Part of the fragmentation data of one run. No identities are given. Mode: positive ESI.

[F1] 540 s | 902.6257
strong (>30%): 902.6240
medium (5-30%): 563.3681 900.6190 175.1377 204.1602 900.6584 353.3139 898.6142 191.1147 262.2213 108.0862 99.0779 557.4175 229.1179 418.2845 898.6591 159.1402 843.8827

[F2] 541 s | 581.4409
strong (>30%): 581.4418
medium (5-30%): 579.5483 578.5549 323.3076 279.2816 450.3150 299.2634
weak (<5%): 488.3034 191.1728 149.0470 355.2194 135.1198 579.8960 578.4471 449.4134 561.4052 579.2574 282.2774

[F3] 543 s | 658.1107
strong (>30%): 658.1033 655.5148 117.0905 403.2414
medium (5-30%): 656.5215 186.1225 401.2291 292.2374 89.0587 380.7412 113.0642 268.8994 175.1293 389.2618 427.3160 81.0696 166.1313 195.1351

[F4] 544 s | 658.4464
strong (>30%): 658.4395
medium (5-30%): 655.4999 403.2423 108.0857 117.0945 346.2149 81.0328 383.2847 233.1729 614.9202 322.2236 401.2651 401.2218 291.7252 599.0728 454.3998 655.4202 166.1308

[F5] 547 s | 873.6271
strong (>30%): 873.6280
medium (5-30%): 785.0134 871.6186 785.5270 255.2412
weak (<5%): 115.0520 870.1534 320.0514 728.4988 644.7300 870.1053 814.5247 438.3765 596.3755 679.4513 701.5070 357.7783 870.6569

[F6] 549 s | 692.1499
strong (>30%): 689.5139 234.8291 195.1544 159.1355 505.3442 328.2374 337.8978 273.8547 676.6812 689.4340 504.3383 690.4999 137.1075 202.1737 235.1547 150.0595 195.1227 281.2059

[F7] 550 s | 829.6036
strong (>30%): 829.6008
medium (5-30%): 826.0576 825.6005 827.6118 770.5208 826.6644 827.5544 245.1040 255.2375 827.0864
weak (<5%): 747.7918 227.1362 826.3694 169.1236 409.2865 770.1887 485.3236 495.2938

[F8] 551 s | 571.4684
strong (>30%): 411.3610 412.3650
medium (5-30%): 569.3165 177.1142 211.0900 411.4156 99.1136 170.1185 401.1454 529.2905 569.4424 217.9914 179.0745 310.3058 352.2203 173.0863 490.0060 97.0669

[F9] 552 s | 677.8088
strong (>30%): 674.9977 674.4968 675.4982
medium (5-30%): 175.1294 447.2896 389.2668 117.0904 233.1741 675.9920 391.2441 215.1464 400.2585 505.3279 108.0841 336.9869 485.3090 294.2009 623.3544

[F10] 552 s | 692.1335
strong (>30%): 692.1281
medium (5-30%): 115.0769 689.5045 688.4816 233.1711 143.0816 679.4600 175.1330 690.6243 99.0813 286.8651 325.1630 206.1454 411.2411 688.8336 293.1995 176.7907 429.2761

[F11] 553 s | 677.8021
strong (>30%): 674.4901 675.4989 675.0005 108.0858 117.0920 675.4010
medium (5-30%): 676.0159 175.1338 186.1239 195.1560 365.6997 191.1318 206.1414 583.3947 675.5568 213.1684 283.1105 360.2545

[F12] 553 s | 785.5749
strong (>30%): 785.5724
medium (5-30%): 783.5424 781.5575 782.6199 501.2864 87.0441 783.6076 137.1051 782.0458 175.1342 311.3231 117.0934 186.1222 783.8256 118.0981 141.1620 337.1107 784.0223

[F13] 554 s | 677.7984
strong (>30%): 677.7911 675.0009 674.4944 675.4926
medium (5-30%): 108.0859 175.1322 675.5975 157.0777 244.1727 265.2517 317.2206 262.2043 512.9448 194.1199 295.1972 670.5320 280.2563 624.0891

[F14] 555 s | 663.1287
strong (>30%): 661.4878 137.1086 117.0909 621.4257 173.1172 660.5040 389.2625 407.3341 659.4780 215.1627 439.1988 661.5452 167.1223 361.2012 433.2838 87.0420 135.1194 175.1344

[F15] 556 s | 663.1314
strong (>30%): 247.8242 661.4569 179.1134 659.4522 157.1235 233.1709 253.8631 661.4210 243.1257 358.2928 660.4442 197.1425 175.1316 113.0629 505.3358 117.0843 223.1522 293.6847

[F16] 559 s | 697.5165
strong (>30%): 697.5178
medium (5-30%): 695.4565 191.9079 207.1292 396.3462 243.1490 250.2347 283.2708 427.4241 275.0938 87.0519 534.4139 79.0656 108.0856 321.2563 115.0775 317.1691 675.5754

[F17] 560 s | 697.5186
strong (>30%): 697.5228
medium (5-30%): 137.1082 117.0912 283.2580 175.1388 694.9948 694.4506 342.2612 109.0864 161.1223 133.0840 394.3578 529.3253 217.1141 444.2847 249.1385 357.2191 215.1655

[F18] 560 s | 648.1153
strong (>30%): 648.1126
medium (5-30%): 409.3522 645.5001 171.1249 99.0850 215.1430 87.0449 113.0711 117.0857 549.3590 438.2872 159.1239 171.7888 478.8154 261.1530 259.1421 310.3089 195.1483

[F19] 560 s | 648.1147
strong (>30%): 171.1225 137.1060 154.0989 99.0787 81.0310 117.0913 99.1157 503.3189
medium (5-30%): 175.1277 409.3393 324.2863 433.2698 645.4987 409.3725 644.4443 408.3617 108.0829 172.1267

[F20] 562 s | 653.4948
strong (>30%): 653.4879
medium (5-30%): 209.1385 651.5105 431.2764 651.4564 618.9960 255.1737 480.3098 159.1171 117.0917 273.1907 635.6138 516.3287 575.4337 153.0835 197.1094 632.9235 261.2353

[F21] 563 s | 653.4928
strong (>30%): 653.5012
medium (5-30%): 101.0681 175.1301 81.0311 224.1449 283.2660 267.1739 179.1150 350.2129 223.8085 247.8305 650.9712
weak (<5%): 558.3699 237.1568 621.4163 284.2693 387.9235 87.0454

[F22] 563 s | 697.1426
strong (>30%): 697.1365 175.1339
medium (5-30%): 108.0855 695.5212 235.1667 297.1995 694.6049 197.1496 207.1343 115.0728 662.7383 665.9932 505.3569 291.1776 648.4327 195.1470 423.3719 436.4178

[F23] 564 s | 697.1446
strong (>30%): 697.1439
medium (5-30%): 117.0933 244.1645 695.4363 175.1335 695.5070 166.1264 695.5760 191.9012 108.0825 445.3021 101.0971 693.4545 89.0657 123.0477 137.1044 190.9004 693.5088

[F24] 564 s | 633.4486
strong (>30%): 631.4345 631.9405
medium (5-30%): 108.0835 389.2510 633.4543 253.8519 631.4881 166.1245 206.1402 313.1972 272.1826 317.1704 186.1229 99.0791 274.2056 621.4138 137.1328 210.1547

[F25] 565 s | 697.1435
strong (>30%): 697.1392 695.5219
medium (5-30%): 273.1877 302.2094 427.2979 233.1768 244.1633 693.4714 695.1572 621.4272 679.4534 565.3237 694.4392 529.2452 693.9857 694.6004 203.0961 280.2519

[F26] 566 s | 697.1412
strong (>30%): 697.1409
medium (5-30%): 166.1240 695.5472 115.0754 695.6309 195.1601 175.1283 255.1494 693.4744 235.1608 445.2863 441.3270 511.8478 694.0276 238.8223 694.4642 695.4883 148.1122

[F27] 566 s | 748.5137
strong (>30%): 748.5115 745.8375
medium (5-30%): 746.0380 697.4683 283.2614 745.5034 746.5262 744.6639 343.0400 375.2404 87.0794 83.0740 289.1601 746.8994 104.0703 746.8447 271.1255 306.8759

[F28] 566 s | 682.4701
strong (>30%): 682.4646 680.5180
medium (5-30%): 679.4670 108.0849 157.1197 625.3907 401.2417 653.4709 117.0884 195.8033 259.1059 175.1223 505.3385 217.1247 680.9555 509.3234 137.1198 195.1503

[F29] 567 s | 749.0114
strong (>30%): 749.0187
medium (5-30%): 745.4994 745.8301 746.5441 697.1385 283.2679 224.1697 495.8399 746.1476 350.1721 467.3512 366.7307 108.0892 284.2475 175.1297 587.3201 569.3555 322.2206

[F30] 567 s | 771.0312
strong (>30%): 771.0331 262.2537
medium (5-30%): 572.5403 591.5519 768.5526 175.1363 250.2499 768.6125 752.5995 711.4669 753.6203 87.0415 81.0309 415.3222 115.0781 283.2686 336.2058 605.4007

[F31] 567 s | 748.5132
strong (>30%): 748.5149
medium (5-30%): 745.5052 746.5383 746.1661 745.8412 746.0271 283.2649 746.8441 175.1307 697.1317 745.3973
weak (<5%): 745.6044 137.1054 745.0075 744.8341 383.2745 668.4599 744.6780

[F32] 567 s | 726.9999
strong (>30%): 726.9988
medium (5-30%): 724.5087 725.0287 724.0016 283.2650 117.0907
weak (<5%): 725.3748 723.5521 108.0852 685.4370 181.0845 723.4985 166.1289 291.2092 115.0740 161.0981 279.2207 328.2300

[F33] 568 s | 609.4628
strong (>30%): 609.4606 607.5830
medium (5-30%): 606.5956 607.4378 607.3787 607.5000 606.4155 607.6187 281.2970 312.6984 514.8402 290.0965 337.1046 605.5861 284.2669 536.2956 309.3265 368.2986

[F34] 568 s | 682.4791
strong (>30%): 680.5109 175.1323 679.5015 679.4515 680.4183 117.0924 680.4503 622.4183
medium (5-30%): 172.1023 328.2403 247.8241 625.3862 137.1080 680.7425 166.1197 417.9453 357.2567 306.1622

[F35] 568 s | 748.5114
strong (>30%): 748.5123
medium (5-30%): 746.5085 745.4998 745.8388 117.0900 746.0548 746.1723 690.8865 262.2061 273.2000 731.1989
weak (<5%): 342.2303 175.1326 244.1789 745.5781 746.8726 186.1310 215.1787

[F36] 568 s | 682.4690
strong (>30%): 682.4698 680.5137
medium (5-30%): 680.8218 115.0783 117.0922 680.0026 341.8086 273.1944 679.4923 678.9446 262.8333 108.0835 402.2310 233.0742 549.3756 459.3314 137.1096 662.5762

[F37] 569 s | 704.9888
strong (>30%): 704.9903
medium (5-30%): 117.0906 702.5003 215.1461 703.0219 701.4257 701.5386 701.9999 702.3395 284.2755 394.3597 427.3098 677.5170 423.3147 295.1312 265.1625 325.2721 648.0991

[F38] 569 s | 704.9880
strong (>30%): 704.9874
medium (5-30%): 233.1778 701.8549 117.0915 175.1380 702.1639 311.2095 283.2625 113.1389 701.5903 702.4869 291.2187 411.3618 221.2304 583.1829 701.4749 673.0945 215.1493

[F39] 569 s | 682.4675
strong (>30%): 682.4632 680.5018
medium (5-30%): 175.1340 117.0902 401.2284 87.0440 137.0979 679.4736 373.2300 108.0845 273.1899 447.2895 680.0007 319.2437 621.4232 233.1850 351.7434 645.4036

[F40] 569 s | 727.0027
strong (>30%): 727.0005
medium (5-30%): 724.0222 723.5626 283.2652 724.5103 525.3519 546.0352 345.2531 467.8516 686.4348 724.7839 551.3234 647.0640 724.7255 177.0440 664.4405 717.9869 137.0564

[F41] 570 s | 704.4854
strong (>30%): 704.4888
medium (5-30%): 283.2648 702.0217 701.5552 702.5054 269.8203 701.4537 284.2721 305.8706 224.1641 497.3314 166.1292 299.2819 701.7973 233.1729 271.1083 308.8784 108.0849

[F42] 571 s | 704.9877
strong (>30%): 704.9900
medium (5-30%): 702.5084 117.0968 283.2720 617.6877 173.1193 175.1314 113.1310 125.0981 271.1185
weak (<5%): 685.0131 701.1396 284.2724 360.2468 489.3411 205.1919 427.3008 660.1926

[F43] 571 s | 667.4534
strong (>30%): 667.4581
medium (5-30%): 665.4395 108.0856 664.4671 137.1085 665.5364 175.1284 215.1537 647.0254 235.1590 662.1352 166.1307 215.1114 460.9903 665.9467 302.2062 155.1080 260.1595

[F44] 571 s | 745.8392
strong (>30%): 745.8374
medium (5-30%): 117.0928 99.0796 742.5911 339.8938 743.6128 581.4482 744.1854 696.5471 743.5347 742.7182 515.0011 302.6969 540.6608 137.1039 742.5272 551.0325 201.1180

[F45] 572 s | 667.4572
strong (>30%): 667.4572
medium (5-30%): 117.0928 664.9410 566.5133 108.0859 663.7791 385.2394 99.0799 195.1431 244.1658 384.2649 362.2442 166.1346 204.1803 325.2169 441.3247 229.1014 249.0565

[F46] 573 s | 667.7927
strong (>30%): 667.7892
medium (5-30%): 215.1451 283.2615 666.1866 233.1721 157.1016 117.0908 225.0270 507.3863 665.4476 397.2978 434.9601 383.2777 115.0760 253.8431 306.2032 665.3759 665.5502

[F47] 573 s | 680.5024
strong (>30%): 680.5121 676.7883 677.4329 678.4877
medium (5-30%): 676.8524 677.5212 491.3359 81.0334 267.1790 171.0905 677.4742 223.0890 283.2648 424.3054 153.1389 267.0850 369.3097 677.1173

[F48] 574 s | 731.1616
strong (>30%): 731.1650
medium (5-30%): 729.5233 727.5121 728.0186 511.3365 729.5842 195.1530 728.5529 81.0312 687.7684 696.5132 241.1561 279.1884 371.2416 147.1115 553.2634 157.1281 357.1974

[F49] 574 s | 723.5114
strong (>30%): 117.0928 661.4626 108.0909 441.3190 621.4184 663.5068 373.2345 721.4818 261.8335 465.3395 280.2029 287.8581 664.4958 302.2276 359.2231 531.8524 217.1043 486.3332

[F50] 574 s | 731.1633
strong (>30%): 731.1630 117.0908 729.4967
medium (5-30%): 729.0157 727.5154 729.5643 149.0899 175.1345 495.3282 133.0900 405.2558 438.7660 728.5248 293.1958 302.2090 489.2946 183.2179 727.0305

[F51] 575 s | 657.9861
strong (>30%): 657.9774 409.2546 331.2283 233.1774 438.2913 655.4841 323.1406 302.2099 323.1876 466.7982 153.1644 157.1222 137.1105 267.8389 447.3318 458.2945 377.2478 228.8152

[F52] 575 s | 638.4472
strong (>30%): 638.4529
medium (5-30%): 635.9738 635.4265 635.5217 635.4601 440.6642 284.2688 316.1854 633.2536 81.0703 464.7865 634.6775 433.7914
weak (<5%): 501.8342 636.4930 349.1624 396.3282 635.3734

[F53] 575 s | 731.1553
strong (>30%): 731.1608
medium (5-30%): 101.0952 727.5712 525.3525 729.5289 729.5775 366.2332 391.2991 729.4843 117.9647 412.9406 485.8374 727.4788 305.8681 417.2339 729.1776 367.0978 729.3507

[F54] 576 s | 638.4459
strong (>30%): 638.4485
medium (5-30%): 283.2676 635.4185 635.9641 635.5093 636.4712 636.5201 635.3523 92.0629 131.0901
weak (<5%): 315.3056 400.2612 134.0897 113.0525 627.4326 585.1912 305.1341 81.0668

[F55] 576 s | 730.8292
strong (>30%): 730.8239 727.5187 175.1313 728.5898
medium (5-30%): 562.3694 619.8936 727.0276 727.5860 545.3601 267.1770 244.1740 363.2197 472.3832 684.4271 660.9781 299.7227 388.2423 398.1591

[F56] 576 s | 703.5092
strong (>30%): 703.5168 701.4745 701.8054
medium (5-30%): 506.3325 115.0744 538.8701 233.1831 133.0802 137.1069 277.2296 583.8987 348.6943 604.8820 660.9252 635.9593 679.4611 173.1202 284.2613

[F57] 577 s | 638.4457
strong (>30%): 638.4454
medium (5-30%): 635.5083 635.9653
weak (<5%): 569.3690 636.5163 284.2701 636.4681 635.4342 283.2685 465.2644 175.1267 570.3821 519.8063 221.1191 285.2387 405.3041 493.7719 617.5511

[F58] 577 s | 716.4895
strong (>30%): 716.4938 195.1491
medium (5-30%): 714.5378 117.0915 612.9170 175.1394 101.0917 373.9088 432.2769 639.4262 199.1019 481.8416 713.5640 713.6204 121.1065 164.1183 626.4276 437.2951

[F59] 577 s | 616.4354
strong (>30%): 540.0050 616.4382 227.9236 393.9713 475.9930 290.9298 246.9192 245.9350 267.9386 225.9268 331.9534 477.9886 247.9332 288.9315 269.9431 558.0101 248.9150 287.9473

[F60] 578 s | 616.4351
strong (>30%): 540.0078 616.4357 269.9370 289.9393 558.0125
medium (5-30%): 287.9465 477.9817 331.9510 227.9268 245.9363 229.9240 393.9672 290.9271 349.9617 413.9784 246.9205 475.9966 391.9742

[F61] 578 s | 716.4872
strong (>30%): 716.4833
medium (5-30%): 439.2963 714.5441 277.2242 525.3594 612.9086 713.5082 506.3424 112.1181 123.0396 415.9401 503.3154 684.3787 713.8351 173.0798 609.1152 208.1302 612.4301

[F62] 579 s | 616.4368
strong (>30%): 616.4363 540.0021 245.9357
medium (5-30%): 267.9384 393.9713 289.9418 558.0138 331.9507 413.9784 225.9319 288.9333 227.9261 477.9836 311.9469 287.9495 243.9406 351.9588 349.9614

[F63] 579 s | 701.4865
strong (>30%): 701.4810
medium (5-30%): 117.0891 311.2721 115.0771 175.1277 166.1266 77.0397 698.4964 622.4237 419.2548 159.1315 365.0601 319.2298 633.8950 140.0901 221.1525 339.8977 428.2050

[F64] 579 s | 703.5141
strong (>30%): 703.5115 701.4794 701.8057
medium (5-30%): 81.0321 166.1249 701.9610 273.1948 700.8078 395.2646 101.0971 701.4319 621.4317 342.2227 303.1602 701.0700 241.2569 262.1902 259.8491

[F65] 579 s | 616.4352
strong (>30%): 616.4324 540.0087 245.9341
medium (5-30%): 227.9239 558.0200 287.9461 393.9670 413.9819 477.9919 269.9315 274.9316 247.9315 243.9429 212.9129 267.9392 475.9959 329.9578 246.9145

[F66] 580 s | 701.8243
strong (>30%): 175.1338 505.3380 389.2697 696.8351 223.1537 262.2853 279.2052 407.2451 177.1120 399.1606 233.0724 699.5737 616.9270 123.0411 244.8415 367.1714 444.2558 108.0869

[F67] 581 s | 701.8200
strong (>30%): 701.8111 699.5610
medium (5-30%): 175.1349 379.2421 81.0282 298.8895 299.2890 697.9684 651.5035 678.4100 699.5262 698.5198 698.7986 698.1659 151.1120 286.8480 589.2621 203.0534

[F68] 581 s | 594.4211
strong (>30%): 594.4196
medium (5-30%): 592.3159 186.0897 260.1848 310.3133 80.9464 166.0609 507.2598 340.2910 307.1584 327.1672 272.9825 530.9761 283.2477 308.2923 295.1598 255.0858 424.2896

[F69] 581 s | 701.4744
strong (>30%): 701.4653
medium (5-30%): 101.0946 166.1272 244.1568 195.7984 422.8296 313.2243 195.0969 698.5564 273.1964 699.1866 185.1166 330.9850 496.3301 561.3528 302.2107 447.3039 614.2247

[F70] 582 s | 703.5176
strong (>30%): 701.4744 701.8101 703.5161
medium (5-30%): 117.0944 108.0868 175.1371 686.9409 137.1163 282.1867 701.5800 157.1248 701.7321 299.2970 389.2587 567.3997 701.5462 700.5658 215.1513

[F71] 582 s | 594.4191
strong (>30%): 594.4211
medium (5-30%): 591.4079 591.5822 291.2075 592.3442 156.0943 225.0413 141.0671 355.3646 137.1064 179.1253 323.9306
weak (<5%): 123.1183 293.1439 512.3235 552.0438 591.3402 253.1026

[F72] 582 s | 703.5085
strong (>30%): 701.4770 703.5167 701.8093
medium (5-30%): 175.1298 700.6402 701.6788 81.0312 117.0921 495.3164 696.3159 108.0875 701.3690 537.2253 137.1179 188.1315 301.2016 424.2826 700.1505

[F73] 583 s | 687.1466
strong (>30%): 685.4401 108.0882 137.1055 317.9126 99.0822
medium (5-30%): 685.3840 166.1204 258.0605 403.2442 683.4634 115.0757 274.1801 176.7926 684.0082 411.2867 680.4708 166.1419 332.8942

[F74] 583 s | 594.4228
strong (>30%): 594.4203
medium (5-30%): 177.0207 319.1585 281.2914 321.2498 591.2926 591.4902 261.1832 492.7365 247.0484 275.1361 357.2398 97.0946 137.1531 365.1680 447.0261 241.9706 283.2605
